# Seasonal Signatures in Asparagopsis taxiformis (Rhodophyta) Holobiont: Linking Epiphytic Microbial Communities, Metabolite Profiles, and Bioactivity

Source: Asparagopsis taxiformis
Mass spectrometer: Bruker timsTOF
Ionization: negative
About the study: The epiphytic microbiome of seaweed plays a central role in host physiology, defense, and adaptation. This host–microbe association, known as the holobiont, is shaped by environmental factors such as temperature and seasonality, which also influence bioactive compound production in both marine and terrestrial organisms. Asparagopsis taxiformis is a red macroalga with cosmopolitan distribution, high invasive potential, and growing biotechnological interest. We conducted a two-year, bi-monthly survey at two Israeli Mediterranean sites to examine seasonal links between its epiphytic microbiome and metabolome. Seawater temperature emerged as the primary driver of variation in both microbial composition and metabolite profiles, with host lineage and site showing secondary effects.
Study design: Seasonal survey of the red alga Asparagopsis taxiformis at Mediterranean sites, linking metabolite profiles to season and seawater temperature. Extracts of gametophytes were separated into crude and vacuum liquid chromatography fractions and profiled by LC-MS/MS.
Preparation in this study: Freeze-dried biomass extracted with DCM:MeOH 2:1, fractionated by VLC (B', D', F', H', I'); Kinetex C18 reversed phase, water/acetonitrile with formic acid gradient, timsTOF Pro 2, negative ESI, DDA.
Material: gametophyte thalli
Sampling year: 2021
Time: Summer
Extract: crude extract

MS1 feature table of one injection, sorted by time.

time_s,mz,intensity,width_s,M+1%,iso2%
493,669.3851,5.3e3,8,42,-
493,624.4962,2.5e3,6,-,-
494,480.3085,8.8e3,7,-,-
494,507.3004,3.5e3,7,-,-
496,403.0037,8.2e3,6,-,-
496,402.0048,6.9e3,6,-,-
496,311.2588,6.2e3,11,-,-
496,554.3820,5.4e3,14,37,-
496,667.1123,5.4e3,6,-,-
496,559.4211,5.0e3,9,-,-
496,669.1095,3.4e3,8,-,-
496,727.6084,2.0e3,8,-,-
496,732.8935,1.7e3,17,-,-
496,606.3403,1.7e3,9,-,-
498,666.0593,5.7e3,6,-,-
498,384.8899,4.1e3,6,-,-
498,456.2738,3.1e3,6,-,-
498,493.2998,2.7e3,14,-,-
498,487.3057,1.3e3,12,-,-
499,708.2369,5.4e3,6,-,-
499,359.0629,3.5e3,10,-,-
499,315.2335,2.3e3,5,-,-
501,706.1541,2.4e3,7,-,-
501,463.0906,2.4e3,7,-,-
501,425.2689,2.0e3,16,-,-
501,391.2883,1.6e3,9,-,-
501,221.1545,1.4e3,14,-,-
502,666.1824,1.0e4,9,32,33
502,354.2254,7.4e3,7,-,-
502,291.1965,4.7e3,4,-,-
502,543.3718,3.3e3,6,-,-
502,709.4571,3.2e3,6,-,-
502,608.2213,2.6e3,9,-,-
502,692.1967,1.9e3,9,-,-
502,495.3203,1.7e3,21,-,-
503,494.3252,3.6e3,8,-,-
503,325.2748,2.3e3,27,-,-
503,170.8852,2.0e3,108,-,-
503,499.7873,1.4e3,9,-,-
505,536.3616,7.8e3,6,-,-
505,485.0730,5.2e3,11,-,-
505,438.8184,4.8e3,7,-,-
505,568.3619,3.1e3,6,-,-
505,272.2314,2.5e3,56,-,-
505,327.2545,2.2e3,6,-,-
505,103.0035,1.5e3,34,-,-
507,664.2478,5.0e3,7,-,-
507,493.3558,4.3e3,11,-,-
507,445.2957,3.6e3,7,-,-
507,474.3419,1.9e3,6,-,-
508,433.6862,9.9e3,7,-,-
508,429.6905,8.8e3,7,-,-
508,747.4572,8.4e3,5,-,-
508,571.5125,7.0e3,9,54,-
508,509.3300,4.9e3,35,-,-
508,547.4214,3.9e3,15,-,-
508,672.4138,2.7e3,11,-,-
508,481.3006,1.5e3,14,-,-
508,715.6097,1.5e3,12,-,-
508,144.9647,1.5e3,62,-,-
510,525.3253,2.5e3,8,-,-
512,608.3928,3.3e3,9,-,-
512,343.2672,2.9e3,206,-,-
512,626.9607,2.5e3,11,-,-
512,662.9369,1.9e3,9,-,-
512,752.8759,1.9e3,8,-,-
514,536.8141,9.7e3,8,-,-
514,649.3802,7.2e3,8,-,-
514,690.2632,5.2e3,9,-,-
514,624.9636,3.8e3,18,-,-
514,660.9407,2.1e3,8,-,-
514,389.2735,1.5e3,30,-,-
516,433.3324,6.3e3,8,-,-
516,427.2849,5.6e3,11,-,-
516,239.2019,3.0e3,9,-,-
516,721.4920,1.9e3,9,-,-
516,498.0767,1.6e3,11,-,-
516,639.3356,1.4e3,16,-,-
518,309.2276,8.9e3,7,-,-
518,619.4620,5.6e3,7,-,-
518,439.2855,2.6e3,9,-,-
519,427.3785,8.8e3,7,-,-
519,509.5993,4.9e3,7,-,-
521,545.3873,9.5e3,7,-,-
521,429.3006,5.3e3,9,-,-
521,829.4757,4.0e3,18,59,-
521,497.0760,3.7e3,14,-,-
521,431.3162,2.3e3,20,-,-
521,352.2048,1.8e3,33,-,-
521,513.8022,1.4e3,11,-,-
523,520.3405,7.7e3,11,47,-
523,459.3108,4.7e3,7,-,-
523,511.3589,3.7e3,18,-,-
523,439.3062,2.9e3,18,-,-
523,764.9199,2.7e3,20,-,-
523,337.2743,2.6e3,7,-,-
524,568.3976,9.8e3,11,33,-
524,668.1971,4.7e3,7,-,-
524,489.3615,4.0e3,9,-,-
524,554.3812,2.6e3,9,-,-
524,437.2907,1.9e3,7,-,-
524,597.0377,1.4e3,11,-,-
524,703.5024,1.3e3,11,-,-
526,529.0536,9.2e3,9,-,-
526,545.3060,8.4e3,6,-,-
526,412.3420,8.1e3,7,-,-
526,351.2025,6.8e3,27,-,-
526,531.0521,6.6e3,6,-,-
526,465.1052,5.6e3,9,-,-
526,527.0564,5.0e3,7,-,-
526,352.3215,4.6e3,13,-,-
526,547.3035,3.3e3,6,-,-
526,365.2178,2.6e3,44,-,-
526,501.0818,2.5e3,14,-,-
526,381.1951,1.6e3,38,-,-
526,597.5268,1.6e3,9,-,-
528,341.2691,4.4e3,9,-,-
528,855.4908,3.7e3,22,52,-
528,831.4835,1.3e3,7,-,-
530,694.2129,7.1e3,9,31,39
530,331.2276,5.8e3,5,-,-
530,542.4049,4.4e3,7,-,-
530,717.5219,3.7e3,37,48,-
530,317.2482,3.2e3,7,-,-
530,428.3371,3.1e3,7,-,-
530,510.3342,1.9e3,14,-,-
530,781.4666,1.3e3,13,-,-
532,576.4292,4.7e3,9,-,-
532,368.3608,3.8e3,37,-,-
532,700.4448,3.7e3,13,42,-
532,467.2316,3.6e3,69,-,-
534,467.3181,9.1e3,7,-,-
534,523.3454,7.2e3,11,-,-
534,687.5073,4.3e3,24,-,-
534,701.4101,3.4e3,9,-,-
534,403.2875,2.6e3,18,-,-
535,439.1710,6.6e3,9,-,-
535,715.4253,5.3e3,7,-,-
535,760.9064,1.9e3,7,-,-
535,911.4002,1.8e3,15,-,-
535,886.8186,1.6e3,15,-,-
535,909.4005,1.6e3,11,-,-
535,628.9761,1.5e3,9,-,-
535,683.3447,1.5e3,7,-,-
537,255.7387,9.2e3,7,-,-
537,621.4029,9.0e3,9,41,-
537,255.7525,8.6e3,7,-,-
537,255.8133,8.4e3,6,-,-
537,337.2356,7.9e3,7,-,-
537,255.8550,7.6e3,7,-,-
537,323.2199,7.5e3,7,-,-
537,897.8096,7.2e3,11,59,31
537,256.1387,7.0e3,7,-,-
537,256.0766,6.9e3,6,-,-
537,293.2484,6.6e3,7,-,-
537,447.2459,5.2e3,9,-,-
537,457.3306,5.1e3,6,-,-
537,758.9094,5.1e3,11,-,-
537,637.3344,4.9e3,13,32,39
537,355.2115,4.7e3,7,-,-
537,273.2432,4.7e3,7,-,-
537,236.9157,3.5e3,28,-,-
537,238.9117,3.2e3,37,-,-
537,429.3368,3.2e3,16,-,-
537,665.5063,2.7e3,7,-,-
537,613.5587,2.3e3,7,-,-
537,295.2264,2.3e3,9,-,-
537,672.4865,2.0e3,17,-,-
537,626.9781,2.0e3,11,-,-
537,664.9516,2.0e3,9,-,-
537,662.9546,1.9e3,7,-,-
537,489.3209,1.8e3,11,-,-
537,350.3062,1.6e3,11,-,-
537,345.0714,1.6e3,9,-,-
537,702.4564,1.6e3,7,-,-
539,743.4553,7.6e3,6,-,-
539,443.3159,6.2e3,9,-,-
539,495.3165,3.7e3,9,-,-
539,857.5038,3.0e3,17,-,-
539,353.2153,2.5e3,9,-,-
539,355.3213,2.0e3,11,-,-
539,868.5088,1.7e3,7,-,-
539,468.2334,1.7e3,55,-,-
539,527.8190,1.4e3,11,-,-
539,411.2582,1.3e3,45,-,-
541,711.4210,5.4e3,7,-,-
541,937.4168,2.8e3,17,-,-
543,667.4089,8.7e3,8,-,-
543,425.1844,2.3e3,62,-,-
543,619.1408,1.6e3,47,-,-
543,174.8407,1.4e3,30,-,-
545,707.4394,8.6e3,6,-,-
545,287.1781,3.9e3,11,-,-
545,411.1686,3.9e3,146,33,-
545,473.3270,2.2e3,63,-,-
545,455.3150,2.0e3,13,-,-
545,221.1544,1.7e3,67,-,-
547,487.1912,1.9e3,53,-,-
548,811.4658,4.8e3,9,-,-
548,761.4505,4.1e3,9,-,-
